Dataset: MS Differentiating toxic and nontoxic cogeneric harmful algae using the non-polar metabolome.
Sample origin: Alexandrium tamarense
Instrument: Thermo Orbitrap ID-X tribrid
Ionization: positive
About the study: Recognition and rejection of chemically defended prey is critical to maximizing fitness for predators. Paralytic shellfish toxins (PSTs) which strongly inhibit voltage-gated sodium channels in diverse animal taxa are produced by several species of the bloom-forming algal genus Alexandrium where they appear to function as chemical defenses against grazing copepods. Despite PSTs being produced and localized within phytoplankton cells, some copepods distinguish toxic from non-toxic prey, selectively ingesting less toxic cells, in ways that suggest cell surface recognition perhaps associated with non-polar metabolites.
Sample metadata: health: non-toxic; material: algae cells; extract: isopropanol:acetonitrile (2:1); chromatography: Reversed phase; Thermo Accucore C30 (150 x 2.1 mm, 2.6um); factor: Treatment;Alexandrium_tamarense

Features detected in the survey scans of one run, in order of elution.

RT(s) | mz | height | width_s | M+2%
288 | 880.666 | 2.6e6 | 4 | 20
288 | 710.572 | 2.5e6 | 4 | 13
288 | 837.553 | 8.7e5 | 4 | -
288 | 811.546 | 4.2e5 | 6 | -
288 | 1199.940 | 4.0e5 | 4 | -
288 | 703.470 | 3.8e5 | 4 | -
288 | 611.465 | 2.2e6 | 4 | 11
288 | 786.601 | 1.8e6 | 5 | 14
288 | 616.551 | 8.0e5 | 4 | 36
288 | 940.724 | 4.1e5 | 3 | -
289 | 566.598 | 1.4e6 | 4 | -
289 | 1203.029 | 8.9e5 | 3 | 32
289 | 931.964 | 4.0e5 | 3 | -
289 | 1143.701 | 4.0e5 | 4 | 31
289 | 1217.045 | 3.4e5 | 2 | -
289 | 580.614 | 1.0e6 | 5 | -
289 | 1583.144 | 3.6e5 | 4 | 68
289 | 1138.910 | 3.3e5 | 5 | -
290 | 1349.943 | 8.5e5 | 3 | 31
290 | 1344.987 | 5.8e5 | 3 | 42
290 | 791.549 | 3.9e5 | 7 | -
290 | 637.480 | 3.8e5 | 6 | -
290 | 747.662 | 2.4e6 | 6 | 13
290 | 1141.940 | 2.0e6 | 4 | 28
290 | 1273.911 | 7.2e5 | 3 | 39
290 | 792.606 | 6.6e5 | 4 | -
290 | 723.531 | 6.1e5 | 6 | -
290 | 706.496 | 4.1e5 | 5 | -
291 | 1398.989 | 8.8e5 | 4 | 54
291 | 1070.757 | 3.7e5 | 3 | -
292 | 1347.882 | 2.2e6 | 4 | 53
292 | 632.525 | 1.9e6 | 5 | -
292 | 721.507 | 9.8e5 | 6 | 12
292 | 1299.927 | 5.6e5 | 3 | 32
292 | 1369.938 | 5.4e5 | 4 | -
292 | 707.492 | 2.8e6 | 6 | -
292 | 722.527 | 9.8e5 | 6 | -
292 | 906.682 | 5.6e5 | 5 | -
292 | 1075.713 | 3.3e5 | 4 | -
293 | 808.630 | 9.9e5 | 4 | 9
293 | 173.448 | 4.9e5 | 8 | -
293 | 701.410 | 3.4e5 | 6 | -
294 | 758.572 | 8.1e5 | 4 | 12
296 | 731.666 | 4.2e5 | 5 | 16
297 | 964.666 | 3.3e5 | 15 | -
298 | 478.389 | 1.5e6 | 16 | -
298 | 1054.771 | 8.2e5 | 4 | 21
298 | 984.692 | 5.6e5 | 4 | 19
298 | 778.559 | 4.9e5 | 5 | -
298 | 1068.786 | 4.9e5 | 4 | 31
298 | 1012.724 | 4.6e5 | 4 | 26
298 | 582.509 | 2.0e6 | 4 | 7
298 | 587.465 | 1.7e6 | 4 | 8
298 | 492.405 | 7.3e5 | 22 | -
299 | 1151.940 | 3.3e5 | 3 | 42
299 | 907.713 | 5.8e5 | 4 | 23
300 | 479.493 | 2.4e6 | 6 | 5
300 | 566.598 | 2.0e6 | 6 | 8
300 | 436.342 | 1.5e6 | 15 | 4
300 | 580.614 | 1.2e6 | 6 | 8
300 | 826.557 | 7.7e5 | 6 | 15
300 | 1030.771 | 5.3e5 | 5 | 22
300 | 848.539 | 4.5e5 | 5 | 12
300 | 988.724 | 3.5e5 | 5 | -
300 | 960.692 | 3.3e5 | 5 | -
300 | 770.651 | 1.5e6 | 5 | 14
300 | 687.496 | 8.8e5 | 5 | 11
300 | 656.525 | 8.3e5 | 6 | -
301 | 416.373 | 5.2e5 | 14 | -
301 | 661.480 | 4.4e5 | 6 | -
301 | 682.541 | 1.8e6 | 5 | -
301 | 710.572 | 3.8e5 | 5 | 9
304 | 413.266 | 8.4e5 | 21 | -
304 | 650.572 | 3.7e5 | 4 | 9
304 | 588.499 | 3.6e5 | 7 | -
305 | 632.525 | 1.2e6 | 6 | 11
305 | 692.619 | 7.5e5 | 4 | 12
305 | 637.480 | 6.8e5 | 5 | 10
305 | 393.298 | 3.5e5 | 20 | -
305 | 706.635 | 5.8e5 | 4 | -
306 | 814.619 | 5.0e5 | 14 | -
306 | 696.650 | 3.9e5 | 4 | 11
308 | 705.614 | 5.2e5 | 5 | 18
308 | 936.692 | 3.7e5 | 6 | -
308 | 977.600 | 3.5e5 | 4 | -
309 | 620.682 | 8.4e5 | 6 | 9
309 | 1006.771 | 6.1e5 | 4 | 30
309 | 800.617 | 5.5e5 | 5 | 13
309 | 1020.786 | 4.7e5 | 4 | 21
309 | 964.723 | 3.4e5 | 5 | -
309 | 684.203 | 2.9e6 | 4 | 31
309 | 572.525 | 4.4e5 | 4 | -
312 | 761.677 | 9.6e5 | 7 | -
312 | 658.541 | 3.6e5 | 6 | -
313 | 1263.737 | 5.5e5 | 6 | 31
313 | 763.557 | 3.7e5 | 4 | -
313 | 741.575 | 1.6e6 | 5 | 10
313 | 1014.739 | 1.1e6 | 4 | 21
313 | 994.713 | 3.5e5 | 4 | -
314 | 1056.786 | 1.6e6 | 4 | 29
314 | 1070.802 | 9.2e5 | 4 | 32
314 | 991.663 | 3.9e5 | 4 | 32
314 | 764.651 | 3.8e5 | 4 | -
314 | 986.708 | 1.5e6 | 5 | 24
314 | 582.593 | 9.3e5 | 4 | 10
314 | 655.538 | 5.3e5 | 4 | -
314 | 678.614 | 5.0e5 | 3 | -
315 | 624.640 | 2.0e6 | 4 | 9
315 | 638.656 | 1.9e6 | 4 | 11
315 | 1068.669 | 1.6e6 | 5 | 29
315 | 681.468 | 5.2e5 | 4 | -
315 | 590.514 | 4.3e5 | 3 | -
315 | 537.535 | 2.7e6 | 4 | 9
315 | 636.556 | 2.0e6 | 4 | 11
315 | 929.667 | 7.1e5 | 3 | -
315 | 629.454 | 6.7e5 | 4 | -
316 | 794.591 | 7.6e5 | 6 | 17
316 | 928.663 | 7.2e5 | 4 | -
316 | 633.557 | 6.3e5 | 6 | -
316 | 313.274 | 5.9e5 | 5 | -
316 | 335.258 | 5.0e5 | 5 | -
316 | 1010.708 | 4.8e5 | 4 | 30
316 | 591.498 | 2.6e6 | 4 | 7
316 | 573.488 | 1.7e6 | 5 | -
316 | 977.600 | 7.5e5 | 4 | 19
316 | 1199.016 | 4.2e5 | 3 | 22
317 | 173.448 | 3.8e5 | 6 | -
318 | 1500.029 | 1.5e6 | 3 | 71
318 | 792.575 | 1.0e6 | 6 | -
318 | 1545.087 | 9.1e5 | 3 | 72
318 | 999.643 | 8.9e5 | 5 | -
318 | 1815.212 | 7.6e5 | 4 | -
318 | 522.597 | 7.5e5 | 4 | -
318 | 982.627 | 5.8e5 | 5 | -
318 | 966.682 | 4.9e5 | 15 | -
318 | 799.605 | 3.5e5 | 5 | -
318 | 1587.134 | 3.3e5 | 4 | 81
318 | 954.595 | 1.3e6 | 6 | 31
318 | 1013.659 | 5.2e5 | 4 | -
318 | 635.544 | 5.0e5 | 2 | -
318 | 1482.019 | 4.7e5 | 4 | 100
318 | 1143.827 | 3.3e5 | 4 | -
319 | 894.528 | 1.2e6 | 4 | -
319 | 515.413 | 3.7e5 | 3 | -
319 | 659.572 | 1.4e6 | 4 | 15
319 | 532.440 | 8.4e5 | 4 | -
319 | 1088.834 | 7.5e5 | 4 | 32
319 | 928.723 | 4.2e5 | 7 | -
319 | 560.471 | 3.7e5 | 5 | -
320 | 1727.121 | 1.2e6 | 4 | 109
320 | 1840.049 | 9.6e5 | 3 | -
320 | 950.687 | 6.2e5 | 12 | -
320 | 887.569 | 5.8e5 | 5 | -
320 | 1905.172 | 5.4e5 | 4 | 102
320 | 1000.647 | 3.8e5 | 3 | -
320 | 1142.823 | 3.7e5 | 5 | -
320 | 999.507 | 3.5e5 | 6 | -
320 | 634.541 | 1.7e6 | 4 | 6
321 | 840.573 | 6.4e5 | 4 | 17
322 | 998.648 | 1.3e6 | 2 | -
322 | 564.535 | 1.2e6 | 4 | -
322 | 1572.026 | 1.2e6 | 3 | 78
322 | 949.675 | 4.8e5 | 10 | -
322 | 1595.102 | 4.7e5 | 3 | 74
322 | 1533.037 | 3.7e5 | 4 | -
322 | 546.525 | 3.4e5 | 4 | -
323 | 760.588 | 1.7e6 | 6 | 12
323 | 679.470 | 8.9e5 | 7 | -
323 | 714.521 | 6.2e5 | 4 | -
323 | 1550.039 | 3.3e5 | 6 | -
324 | 526.519 | 1.6e6 | 4 | -
324 | 1299.047 | 6.6e5 | 5 | 33
324 | 685.551 | 6.3e5 | 3 | -
324 | 313.274 | 2.4e6 | 5 | -
324 | 731.484 | 4.1e5 | 7 | -
324 | 742.635 | 3.9e5 | 7 | -
325 | 641.514 | 3.3e6 | 5 | 10
325 | 756.635 | 2.0e6 | 6 | 13
325 | 623.503 | 1.5e6 | 5 | 10
325 | 1612.100 | 6.2e5 | 5 | 34
325 | 385.274 | 4.3e5 | 6 | -
325 | 311.237 | 4.2e5 | 5 | -
325 | 680.473 | 3.6e5 | 7 | -
326 | 1567.043 | 2.4e6 | 4 | 29
326 | 1850.057 | 1.7e6 | 4 | -
326 | 1566.039 | 1.5e6 | 4 | -
326 | 1588.021 | 1.3e6 | 4 | 72
326 | 632.525 | 7.4e5 | 4 | -
326 | 881.543 | 4.8e5 | 6 | 30
326 | 1653.144 | 4.6e5 | 4 | 55
326 | 173.448 | 4.2e5 | 5 | -
326 | 999.624 | 3.3e5 | 4 | -
326 | 947.514 | 2.2e6 | 6 | 20
326 | 779.565 | 1.4e6 | 4 | 12
326 | 688.578 | 9.6e5 | 7 | -
326 | 970.590 | 8.1e5 | 4 | -
326 | 1611.097 | 6.7e5 | 4 | -
326 | 693.614 | 5.1e5 | 4 | -
326 | 702.547 | 4.8e5 | 6 | -
326 | 173.449 | 4.4e5 | 7 | -
